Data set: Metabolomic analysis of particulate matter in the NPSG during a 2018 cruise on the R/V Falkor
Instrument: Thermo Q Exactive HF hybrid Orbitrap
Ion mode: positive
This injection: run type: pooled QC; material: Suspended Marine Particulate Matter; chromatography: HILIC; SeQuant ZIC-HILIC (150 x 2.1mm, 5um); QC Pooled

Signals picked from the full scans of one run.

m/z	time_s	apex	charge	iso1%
142.086	346	4.0e4	-	-
137.108	346	3.6e4	-	-
175.098	346	3.4e4	-	-
118.123	347	1.4e5	-	-
106.066	348	3.9e4	-	-
84.064	349	9.9e4	-	-
127.076	351	1.8e5	-	-
466.265	351	4.1e4	-	-
392.228	352	1.5e5	-	-
422.239	352	6.7e4	-	-
394.208	352	5.7e4	-	-
142.123	352	4.8e4	-	-
191.107	352	4.5e4	-	-
105.066	352	3.9e4	-	-
236.149	352	3.7e4	-	-
288.144	352	3.4e4	-	-
322.186	353	2.0e5	-	-
420.259	353	7.5e4	-	-
147.081	353	4.5e4	-	-
297.132	353	4.5e4	-	-
137.108	353	4.0e4	-	-
193.134	353	4.0e4	-	-
295.191	353	3.7e4	-	-
301.127	355	3.8e4	-	-
158.027	355	3.4e4	-	-
299.185	356	4.2e4	-	-
352.197	357	1.2e5	-	-
196.108	357	8.1e4	-	-
179.024	357	4.8e4	-	-
207.124	357	4.7e4	-	-
232.191	357	4.5e4	-	-
173.117	357	3.8e4	-	-
199.181	357	3.5e4	-	-
288.290	357	3.5e4	-	-
362.217	358	1.6e5	-	-
382.244	358	9.4e4	-	-
414.989	358	6.8e4	-	-
340.197	358	6.0e4	-	-
198.149	358	4.8e4	-	-
226.144	358	4.0e4	-	-
